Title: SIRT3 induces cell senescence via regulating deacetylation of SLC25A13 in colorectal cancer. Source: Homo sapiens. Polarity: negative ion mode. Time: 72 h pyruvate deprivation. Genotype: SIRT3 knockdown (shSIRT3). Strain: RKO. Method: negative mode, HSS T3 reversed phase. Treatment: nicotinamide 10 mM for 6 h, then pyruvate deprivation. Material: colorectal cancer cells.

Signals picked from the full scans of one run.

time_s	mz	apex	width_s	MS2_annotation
237	333.0562	6.7e6	25
239	89.0225	2.5e7	6
239	111.0180	7.2e6	7
239	128.0334	4.2e6	103
239	200.0549	2.8e6	26
241	243.0609	2.3e8	25
241	289.0665	1.3e8	23
241	279.0377	4.9e7	25
241	306.0566	3.7e7	25
241	88.9861	1.6e7	6
241	311.0484	5.7e6	36
241	341.0375	5.0e6	26
241	110.0228	4.2e6	7
242	540.0408	4.3e6	17
242	383.9887	3.0e6	28
242	546.6009	2.7e6	24
242	367.9254	2.5e6	40
243	342.9854	8.2e6	27
243	387.9831	4.9e6	41
251	89.0225	2.6e7	6
255	197.8063	2.8e6	52
262	88.9862	1.9e7	15
262	164.0560	4.3e6	7
264	89.0225	2.8e7	13
274	190.9268	5.8e6	240
275	318.0751	3.5e6	13
280	88.9862	1.8e7	9
289	89.0225	2.2e7	34
290	88.9862	1.8e7	10
293	88.9862	1.6e7	4
306	88.9862	1.9e7	9
308	89.0226	1.7e7	4
312	662.0993	4.1e6	25
322	88.9861	2.1e7	10
328	89.0225	2.3e7	25
330	612.1450	2.1e7	15
330	665.0608	5.5e6	17
330	664.0532	3.1e6	19
330	633.1240	2.9e6	18
331	306.0752	2.8e6	17
331	338.0650	2.6e6	14
333	611.1423	8.3e7	16
333	613.1383	8.0e6	15
337	89.0226	1.5e7	5
347	88.9862	2.1e7	4
356	88.9862	2.0e7	4
360	89.0225	1.8e7	14
363	88.9862	2.1e7	6
371	282.0831	1.5e7	18	C10H12N5O5-
379	89.0225	1.8e7	8
380	88.9862	1.7e7	6
388	383.1127	2.9e6	15	S-adenosylhomocysteine, C14H20N6O5S [M-H]-
393	89.0225	2.0e7	15
399	273.0717	9.2e6	31
399	227.0659	6.6e6	28
400	88.9862	2.1e7	4
406	88.9862	2.4e7	14
418	88.9862	2.2e7	9
424	89.0225	1.4e7	6
425	207.9296	5.5e6	237
427	231.9303	4.4e6	240
429	88.9862	2.4e7	7
429	378.0961	2.5e6	26
431	88.9862	1.8e7	4
437	89.0225	1.5e7	8
442	88.9862	2.3e7	11
448	89.0225	1.5e7	20
448	112.9837	7.6e6	26
450	88.9862	2.4e7	8
463	96.9677	3.8e6	13
468	197.8063	3.4e6	23
468	195.8093	2.7e6	23
474	88.9862	3.0e7	4
478	89.0225	1.8e7	8
479	96.9677	2.9e6	10
482	88.9862	2.8e7	11
482	235.9247	7.9e6	151
483	312.0937	9.5e6	14	C11H14N5O6-
485	535.1522	1.8e7	3	C20H23N8O10-
485	328.0885	1.1e7	3	C11H14N5O7-
485	833.2537	7.8e6	3
485	596.1680	7.3e6	3
485	534.1681	7.2e6	3
485	128.0334	5.1e6	190
485	134.0453	3.3e6	104	C4H8NO4-
485	268.0693	2.9e6	3
485	743.1845	2.9e6	4
486	267.0724	2.4e8	4
486	282.0831	1.7e8	4
486	283.0672	5.0e7	3
486	550.1631	4.3e7	3
486	266.0884	2.1e7	5
486	611.1788	2.0e7	3	C21H27N10O12-
486	565.1734	1.7e7	3	C20H25N10O10-
486	251.0773	1.7e7	3
486	306.0752	1.0e7	5
486	135.0291	7.2e6	4
486	566.1573	6.9e6	3
486	818.2422	6.8e6	3
486	549.1792	5.7e6	3
486	150.0401	4.7e6	6	C4H8NO5-
486	318.0596	4.0e6	4
486	848.2645	3.9e6	3
486	601.1502	3.7e6	3
486	347.0383	3.5e6	4
486	775.1464	3.5e6	3
486	551.1466	3.1e6	3
486	378.0958	3.0e6	8
486	362.0492	2.9e6	4
486	345.0783	2.8e6	4
486	665.1524	2.8e6	4
486	556.1175	2.7e6	3
486	729.2667	2.4e6	3
487	257.0767	2.5e7	4
487	303.0821	1.7e7	4
487	296.0986	1.1e7	4
487	457.1558	8.7e6	3	C18H25N4O10-
487	320.0721	7.4e6	4
487	309.1114	4.2e6	4
487	579.0246	4.1e6	11	Uridine 5'-diphosphoglucuronic acid, C15H22N2O18P2 [M-H]-
487	554.1381	4.0e6	3
487	525.1566	3.4e6	3
487	235.0446	3.0e6	4
487	540.1674	2.9e6	3
488	491.0914	8.7e6	3
488	392.1116	8.0e6	4
488	281.0879	7.5e6	3
488	293.0534	5.2e6	4
488	351.0585	4.0e6	4
488	232.0813	3.0e6	4
488	570.1329	2.9e6	4
488	376.0787	1.2e7	5
488	348.0856	1.2e7	5
488	378.1324	9.4e6	4
488	662.1547	7.5e6	4
488	432.1063	4.9e6	5
488	200.0548	3.3e6	4	C8H10NO5-
488	563.1008	3.1e6	4
488	547.1060	2.9e6	4
488	117.0538	2.9e6	4
489	287.0873	1.8e8	4	C11H15N2O7-
489	241.0817	1.1e8	4	C10H13N2O5-
489	277.0584	3.9e7	4
489	304.0773	2.6e7	4
489	164.0699	1.4e7	5
489	310.1144	1.2e7	4
489	284.0877	4.6e6	4
489	360.0857	3.5e6	5
489	125.0337	3.5e6	5
489	82.9522	2.9e6	10
489	180.0649	2.6e6	4
489	325.0430	2.5e6	5
490	1029.4334	3.4e7	4
490	402.0959	4.4e6	4	C15H20N3O8S-
490	326.1232	2.8e6	4
490	569.1300	2.7e6	4
491	296.1125	7.4e6	5
491	582.1885	5.4e6	4
491	265.0819	2.9e6	4
491	958.3961	2.5e6	4
492	545.1269	6.6e6	5
492	445.1380	5.7e6	6	C18H18FN8O5-
493	245.1129	7.1e6	7
493	390.1325	5.7e6	5
494	218.1019	3.5e8	4
494	437.2122	6.6e7	4	C18H33N2O10-
494	281.0978	1.3e7	5
494	411.1253	1.0e7	4
494	349.0791	1.0e7	5
494	472.1567	6.4e6	4	C20H22N7O7-
494	254.0788	6.2e6	4	C9H17NO5 [M+Cl]-
494	342.0861	4.3e6	4
494	146.0804	4.3e6	4
494	286.0896	3.6e6	4	C10H17NNaO7-
494	392.1481	2.5e6	4
495	131.0330	3.3e6	7
496	357.0877	1.8e7	5
496	503.1436	3.9e6	5
497	174.0213	6.0e6	4
497	360.0857	4.8e6	4
498	203.0811	2.6e7	4
498	394.0545	6.5e6	4
498	331.0593	5.5e6	4
498	259.1288	4.4e6	6
498	279.0974	4.2e6	4	Asp-Phe, C13H16N2O5 [M-H]-
498	271.0689	2.9e6	4	C12H12N2NaO4-
502	145.0488	4.7e6	5
503	273.0329	2.8e6	4	C13H10N2O3S [M-H]-
503	457.1132	2.7e6	4
505	784.1470	3.4e6	13
506	181.0490	2.3e7	4
506	277.1215	1.0e7	4
506	455.0957	9.0e6	7
506	176.0370	8.0e6	4
506	340.1169	7.7e6	4
506	375.1295	4.0e6	5
506	255.0874	3.2e6	5
507	421.1350	1.2e7	5	C18H21N4O8-
508	149.0259	1.8e7	5
509	306.0372	3.7e6	4
